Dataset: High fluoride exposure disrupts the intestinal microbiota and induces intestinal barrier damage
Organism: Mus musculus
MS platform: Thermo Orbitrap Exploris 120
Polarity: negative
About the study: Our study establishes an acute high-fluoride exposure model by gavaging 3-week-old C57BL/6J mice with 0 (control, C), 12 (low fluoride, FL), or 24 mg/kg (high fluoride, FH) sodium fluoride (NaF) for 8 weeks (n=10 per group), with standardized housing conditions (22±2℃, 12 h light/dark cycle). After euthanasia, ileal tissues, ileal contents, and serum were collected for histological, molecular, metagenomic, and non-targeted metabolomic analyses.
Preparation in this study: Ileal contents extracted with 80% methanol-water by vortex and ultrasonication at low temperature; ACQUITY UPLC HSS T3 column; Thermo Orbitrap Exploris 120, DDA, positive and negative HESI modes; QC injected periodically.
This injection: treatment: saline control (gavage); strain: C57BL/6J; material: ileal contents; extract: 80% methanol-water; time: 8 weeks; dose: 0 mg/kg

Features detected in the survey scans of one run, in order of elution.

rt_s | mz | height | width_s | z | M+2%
299 | 279.1596 | 6.8e5 | 3 | - | -
299 | 632.3003 | 2.1e6 | 2 | 1 | 46
299 | 919.5580 | 1.8e6 | 3 | 1 | -
299 | 200.8585 | 6.5e5 | 4 | - | -
299 | 305.6257 | 6.2e5 | 10 | - | -
299 | 402.2310 | 6.2e5 | 12 | - | -
299 | 117.0191 | 5.8e5 | 9 | - | -
299 | 625.3577 | 5.2e5 | 3 | 1 | -
299 | 552.3319 | 3.3e6 | 3 | 1 | -
299 | 591.1345 | 2.2e6 | 3 | 1 | 13
299 | 483.2726 | 1.6e6 | 15 | - | -
299 | 727.2377 | 1.3e6 | 2 | 1 | -
299 | 214.8589 | 1.0e6 | 3 | - | -
299 | 539.2153 | 9.1e5 | 3 | - | -
299 | 493.2634 | 8.1e5 | 3 | 2 | -
299 | 841.6150 | 6.1e5 | 3 | 1 | -
299 | 499.2716 | 5.5e5 | 9 | - | -
300 | 217.8534 | 1.6e6 | 11 | - | -
300 | 450.2310 | 7.5e5 | 6 | - | -
300 | 277.7696 | 6.4e5 | 5 | - | -
300 | 129.0555 | 6.0e5 | 33 | - | -
300 | 279.7665 | 5.7e5 | 5 | - | -
300 | 404.2466 | 1.3e6 | 7 | 1 | -
300 | 840.5978 | 8.8e5 | 2 | - | -
300 | 287.1681 | 7.1e5 | 3 | - | -
300 | 760.5702 | 6.1e5 | 3 | - | -
300 | 652.2566 | 6.0e5 | 3 | 1 | -
300 | 511.3022 | 5.2e5 | 6 | - | -
300 | 253.1804 | 2.0e6 | 2 | 1 | -
300 | 305.1240 | 1.4e6 | 12 | - | -
300 | 414.2853 | 9.6e5 | 2 | 1 | -
300 | 441.2402 | 7.1e5 | 5 | - | -
300 | 316.7785 | 5.6e5 | 4 | - | -
300 | 317.6398 | 5.3e5 | 7 | - | -
301 | 856.5932 | 2.0e6 | 3 | - | -
301 | 495.3318 | 1.0e6 | 4 | 1 | -
301 | 417.1036 | 9.0e5 | 8 | - | -
301 | 484.2791 | 5.9e5 | 3 | 1 | -
301 | 501.3210 | 7.8e5 | 3 | - | -
301 | 385.2372 | 5.3e5 | 2 | - | -
301 | 863.6030 | 4.9e5 | 4 | 1 | -
301 | 545.3143 | 3.9e6 | 9 | - | -
301 | 288.6189 | 1.7e6 | 17 | - | -
301 | 593.3330 | 9.4e5 | 2 | 1 | -
301 | 257.1753 | 9.0e5 | 3 | - | -
301 | 519.3313 | 7.6e5 | 3 | - | -
301 | 605.2416 | 6.7e5 | 2 | - | -
301 | 505.3161 | 2.7e6 | 2 | 1 | -
301 | 362.2900 | 1.4e6 | 2 | 1 | -
301 | 598.2502 | 1.3e6 | 2 | 1 | -
301 | 462.3215 | 1.3e6 | 3 | 1 | -
301 | 349.2144 | 1.2e6 | 2 | - | -
301 | 221.0851 | 8.3e5 | 13 | - | -
301 | 516.2881 | 6.9e5 | 2 | 1 | -
301 | 888.6024 | 6.2e5 | 2 | 1 | -
302 | 296.6164 | 4.4e6 | 21 | 1 | -
302 | 517.3164 | 3.9e6 | 2 | 1 | -
302 | 928.6501 | 3.0e6 | 3 | 1 | 20
302 | 571.2361 | 8.1e5 | 3 | 1 | -
302 | 724.5717 | 6.7e5 | 2 | 1 | -
302 | 631.3477 | 5.1e5 | 5 | 1 | -
302 | 352.2613 | 5.1e5 | 2 | - | -
302 | 513.2885 | 3.6e6 | 11 | - | -
302 | 879.5975 | 2.0e6 | 3 | 1 | 19
302 | 481.3163 | 8.8e5 | 3 | 1 | -
302 | 449.2537 | 1.4e6 | 2 | - | -
302 | 448.2156 | 1.2e6 | 11 | - | -
302 | 555.2107 | 7.5e5 | 8 | - | -
302 | 507.3323 | 5.9e5 | 5 | - | -
303 | 475.2669 | 1.5e6 | 8 | 1 | -
303 | 349.2372 | 1.3e6 | 3 | 1 | -
303 | 453.3261 | 9.8e5 | 8 | - | -
303 | 393.3113 | 7.6e5 | 1 | - | -
303 | 260.1083 | 7.2e5 | 21 | - | -
303 | 487.3055 | 7.1e5 | 3 | 1 | -
303 | 473.2741 | 5.0e5 | 3 | - | -
303 | 504.3684 | 5.0e5 | 3 | 1 | -
303 | 479.3374 | 8.1e5 | 3 | 1 | -
303 | 283.0675 | 7.0e5 | 9 | - | -
303 | 807.6088 | 6.6e5 | 1 | 1 | -
303 | 401.1629 | 4.9e5 | 7 | - | -
303 | 399.3218 | 2.8e6 | 2 | 1 | -
303 | 599.2301 | 5.9e5 | 4 | - | -
303 | 538.3525 | 1.7e6 | 2 | 1 | -
303 | 960.6184 | 1.0e6 | 3 | 1 | -
303 | 907.5943 | 9.9e5 | 3 | 1 | -
303 | 419.3158 | 8.0e5 | 2 | - | -
303 | 407.3260 | 7.8e5 | 2 | - | -
303 | 617.3434 | 7.1e5 | 3 | - | -
303 | 565.2462 | 5.8e5 | 4 | 1 | -
304 | 115.9204 | 4.3e6 | 4 | - | -
304 | 590.3243 | 2.7e6 | 3 | 1 | 35
304 | 487.2470 | 1.1e6 | 3 | 1 | 40
304 | 652.2807 | 8.1e5 | 3 | 1 | -
304 | 106.9606 | 6.6e5 | 2 | - | -
304 | 72.6976 | 6.3e5 | 3 | - | -
304 | 555.3281 | 5.8e5 | 2 | - | -
304 | 944.6240 | 3.4e6 | 2 | 1 | -
304 | 695.4512 | 9.9e5 | 2 | 1 | -
304 | 700.2777 | 8.4e5 | 2 | 1 | 46
304 | 919.5575 | 6.3e5 | 4 | 1 | -
304 | 485.3267 | 5.5e5 | 3 | 1 | -
304 | 407.2439 | 5.2e5 | 8 | - | -
304 | 860.5308 | 4.8e5 | 2 | 1 | -
304 | 779.5451 | 1.7e6 | 2 | 1 | -
304 | 425.2452 | 1.7e6 | 3 | 1 | 38
304 | 489.1940 | 1.6e6 | 3 | 1 | -
304 | 416.2910 | 1.6e6 | 2 | 1 | -
304 | 873.5926 | 1.2e6 | 8 | - | -
304 | 405.0998 | 1.1e6 | 3 | 1 | -
304 | 501.2878 | 9.3e5 | 6 | - | -
304 | 555.2963 | 4.9e5 | 8 | - | -
304 | 833.5294 | 4.8e5 | 3 | 1 | -
305 | 817.5727 | 4.0e6 | 6 | 1 | 6
305 | 937.5692 | 3.0e6 | 6 | 1 | 22
305 | 90.6193 | 8.9e5 | 4 | - | -
305 | 531.2807 | 6.6e5 | 6 | - | -
305 | 225.0611 | 6.5e5 | 48 | - | -
305 | 546.3188 | 1.9e6 | 7 | 1 | -
305 | 851.5424 | 1.5e6 | 6 | 1 | 37
305 | 607.1297 | 9.6e5 | 6 | 1 | -
305 | 456.2941 | 9.0e5 | 8 | - | -
305 | 489.3212 | 7.8e5 | 4 | 1 | -
305 | 374.1823 | 6.7e5 | 3 | 1 | -
305 | 431.3273 | 5.5e5 | 2 | - | -
305 | 433.2587 | 4.3e6 | 3 | 1 | -
305 | 795.5396 | 1.5e6 | 3 | 1 | -
305 | 297.1178 | 1.4e6 | 22 | - | -
305 | 453.3178 | 8.3e5 | 7 | - | -
305 | 374.1997 | 8.0e5 | 11 | - | -
305 | 874.5967 | 6.3e5 | 7 | 1 | -
305 | 398.1997 | 2.0e6 | 9 | - | -
305 | 464.2907 | 1.3e6 | 2 | - | -
305 | 234.8194 | 6.9e5 | 8 | - | -
305 | 289.1204 | 5.9e5 | 9 | - | -
306 | 721.5248 | 4.4e6 | 2 | 1 | 12
306 | 499.1999 | 2.4e6 | 8 | 1 | -
306 | 413.1628 | 1.9e6 | 2 | 1 | -
306 | 349.2142 | 1.2e6 | 2 | - | -
306 | 629.3323 | 1.1e6 | 3 | 1 | -
306 | 281.1751 | 7.6e5 | 4 | - | -
306 | 703.5139 | 6.8e5 | 2 | 1 | -
306 | 129.0191 | 4.9e5 | 49 | - | -
306 | 440.2897 | 1.9e6 | 2 | 1 | -
306 | 843.6198 | 1.4e6 | 2 | 1 | -
306 | 199.8046 | 1.3e6 | 3 | - | -
306 | 553.2681 | 5.1e5 | 1 | - | -
306 | 197.8076 | 2.6e6 | 3 | - | -
306 | 195.8105 | 2.2e6 | 3 | - | -
306 | 536.3009 | 7.5e5 | 9 | - | -
306 | 483.3331 | 3.1e6 | 2 | 1 | -
306 | 311.2223 | 1.1e6 | 3 | 1 | -
306 | 384.2206 | 7.5e5 | 2 | - | -
306 | 467.3096 | 6.7e5 | 7 | - | -
306 | 153.8683 | 6.4e5 | 4 | - | -
306 | 689.3357 | 5.9e5 | 8 | 1 | -
306 | 399.2029 | 5.6e5 | 6 | - | -
306 | 351.2165 | 5.5e5 | 3 | - | -
307 | 723.3196 | 3.0e6 | 10 | 1 | -
307 | 879.5979 | 1.5e6 | 2 | 1 | 23
307 | 419.3157 | 9.8e5 | 3 | 1 | -
307 | 517.3165 | 3.5e6 | 2 | 1 | -
307 | 471.3107 | 3.5e6 | 3 | 1 | -
307 | 477.3214 | 8.1e5 | 3 | 1 | -
307 | 867.6210 | 5.7e5 | 2 | 1 | -
307 | 503.2999 | 8.3e5 | 4 | - | -
307 | 705.5295 | 5.7e5 | 2 | 1 | -
308 | 91.0035 | 3.6e6 | 4 | - | -
308 | 493.3163 | 3.0e6 | 4 | - | -
308 | 462.3216 | 2.1e6 | 3 | 1 | -
308 | 562.2467 | 7.1e5 | 4 | - | -
308 | 873.6081 | 3.6e6 | 2 | 1 | 20
308 | 385.2224 | 1.7e6 | 3 | 1 | -
308 | 547.2363 | 1.6e6 | 3 | 1 | -
308 | 511.3262 | 1.5e6 | 2 | 1 | -
308 | 839.6024 | 1.4e6 | 2 | 1 | 23
308 | 863.6032 | 1.3e6 | 2 | 1 | 18
308 | 501.2964 | 1.2e6 | 2 | - | -
308 | 931.6482 | 6.0e5 | 2 | 1 | -
308 | 821.5536 | 5.3e5 | 2 | 1 | -
308 | 117.9284 | 3.8e6 | 6 | - | -
308 | 539.2135 | 9.2e5 | 2 | - | -
308 | 88.8421 | 7.0e5 | 2 | - | -
308 | 489.2152 | 5.1e5 | 2 | - | -
308 | 427.2612 | 4.1e6 | 3 | 1 | 31
308 | 480.2782 | 3.4e6 | 11 | - | -
308 | 494.3195 | 9.3e5 | 3 | - | -
309 | 813.5890 | 1.9e6 | 2 | 1 | -
309 | 509.2210 | 1.8e6 | 3 | 1 | -
309 | 459.2717 | 1.4e6 | 3 | 1 | -
309 | 387.2531 | 1.3e6 | 3 | 1 | -
309 | 921.5740 | 9.3e5 | 3 | - | -
309 | 591.1352 | 6.5e5 | 3 | 1 | -
309 | 421.2950 | 3.1e6 | 2 | 1 | -
309 | 524.2316 | 9.1e5 | 7 | - | -
309 | 457.2718 | 7.3e5 | 2 | - | -
309 | 855.5968 | 2.9e6 | 2 | 1 | -
309 | 829.5821 | 1.1e6 | 2 | 1 | -
310 | 416.3009 | 1.1e6 | 2 | 1 | -
310 | 797.5561 | 4.5e6 | 3 | 1 | -
